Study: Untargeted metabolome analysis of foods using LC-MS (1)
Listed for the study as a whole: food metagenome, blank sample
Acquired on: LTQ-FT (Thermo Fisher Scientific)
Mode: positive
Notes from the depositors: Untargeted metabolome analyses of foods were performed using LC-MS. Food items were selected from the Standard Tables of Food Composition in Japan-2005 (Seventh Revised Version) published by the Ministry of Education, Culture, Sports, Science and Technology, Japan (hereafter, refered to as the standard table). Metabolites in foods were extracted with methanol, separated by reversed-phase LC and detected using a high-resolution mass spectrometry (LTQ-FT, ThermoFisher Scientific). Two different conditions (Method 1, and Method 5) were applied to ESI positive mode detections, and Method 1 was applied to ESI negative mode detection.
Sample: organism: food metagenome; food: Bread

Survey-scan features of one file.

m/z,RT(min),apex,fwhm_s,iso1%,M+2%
510.280,32.44,1.1e5,44,-,-
567.698,32.44,3.0e4,13,-,-
567.899,32.44,2.2e4,13,-,-
567.498,32.44,2.2e4,15,-,-
510.531,32.47,1.2e5,46,-,-
668.605,32.47,2.8e4,11,125,-
680.038,32.50,5.0e4,53,114,-
510.782,32.53,5.3e4,50,-,-
668.858,32.53,4.7e4,16,42,-
628.344,32.55,8.2e4,17,-,-
502.676,32.55,5.2e4,15,-,-
535.488,32.55,4.9e4,13,-,-
535.087,32.55,4.7e4,16,-,-
535.288,32.55,4.5e4,16,-,-
503.077,32.55,3.1e4,9,-,-
628.846,32.55,2.8e4,13,-,-
783.105,32.59,6.1e4,13,120,-
628.094,32.59,5.5e4,15,104,-
502.877,32.59,4.7e4,13,-,-
503.078,32.59,3.4e4,13,-,-
668.607,32.59,3.1e4,9,112,-
682.608,32.59,3.1e4,15,-,-
820.921,32.59,2.5e4,19,141,-
470.867,32.62,5.2e4,13,-,-
985.107,32.62,3.7e4,13,-,-
984.906,32.62,2.8e4,17,36,-
682.358,32.62,2.8e4,17,110,-
546.489,32.62,2.6e4,13,-,-
690.514,32.62,2.5e4,12,-,-
985.308,32.62,2.3e4,19,-,-
613.792,32.62,2.3e4,10,-,-
985.507,32.62,2.2e4,17,-,-
546.289,32.65,3.4e4,17,-,-
635.341,32.65,2.5e4,16,-,-
673.652,32.68,3.4e4,10,68,-
511.033,32.78,2.3e4,23,-,-
384.150,32.98,2.3e4,23,-,-
681.300,33.07,2.3e4,18,-,-
680.549,33.10,2.8e4,19,116,-
544.842,33.10,2.7e4,25,-,-
680.800,33.17,3.6e4,25,11,-
517.692,33.20,2.6e4,14,-,-
517.892,33.20,2.6e4,10,-,-
544.641,33.20,2.3e4,19,-,-
690.514,33.20,2.3e4,14,-,-
524.304,33.23,4.9e4,14,-,-
524.103,33.23,4.0e4,14,-,-
524.504,33.23,3.4e4,14,-,-
524.705,33.23,2.5e4,14,-,-
647.113,33.23,2.4e4,10,-,-
655.128,33.26,2.5e4,17,40,-
517.491,33.26,2.3e4,14,-,-
654.877,33.26,2.3e4,12,81,-
205.097,33.33,2.3e4,10,-,-
463.142,33.52,4.0e4,23,18,-
458.187,33.59,2.6e4,22,23,-
706.341,33.65,5.1e4,12,36,-
607.148,33.69,5.7e4,18,21,-
310.113,33.69,3.9e4,20,15,-
602.193,33.69,3.2e4,16,23,-
275.076,33.69,3.1e4,20,-,-
652.289,33.72,2.9e4,22,54,-
522.033,33.72,2.4e4,19,-,-
299.161,33.93,3.8e4,12,40,-
690.552,33.93,2.3e4,61,-,-
367.123,34.24,2.6e4,17,-,-
674.368,34.28,1.0e5,12,46,-
674.117,34.28,7.6e4,12,116,-
675.344,34.28,2.3e4,8,-,-
384.150,34.34,5.8e4,20,14,-
389.105,34.34,4.1e4,23,19,-
349.113,34.34,2.7e4,18,-,-
1006.063,34.44,2.2e4,19,-,-
636.359,34.48,5.7e4,10,97,-
336.192,34.48,3.5e4,15,-,-
728.007,34.48,2.7e4,21,96,-
477.520,34.48,2.6e4,10,49,-
954.036,34.48,2.4e4,8,88,-
666.032,34.54,2.3e4,11,71,-
1006.208,34.58,2.4e4,15,-,-
710.358,34.62,4.9e4,11,43,-
710.107,34.66,3.1e4,8,84,-
690.536,34.66,2.3e4,8,-,-
613.815,34.79,2.3e4,17,-,-
742.956,34.90,2.2e4,12,-,-
558.105,34.90,2.2e4,16,-,-
557.905,34.94,3.3e4,16,-,-
613.798,34.94,2.3e4,28,-,-
574.681,34.97,5.7e4,10,-,-
718.098,34.97,4.6e4,10,60,-
574.881,34.97,4.4e4,10,-,-
574.480,34.97,4.0e4,10,-,-
717.848,34.97,2.8e4,10,138,-
493.484,35.00,3.3e4,12,-,-
575.081,35.00,2.4e4,10,-,-
615.852,35.04,1.2e5,14,95,-
493.083,35.04,9.8e4,12,-,-
492.883,35.04,6.0e4,14,-,-
493.284,35.04,5.8e4,12,-,-
616.604,35.04,5.5e4,12,-,-
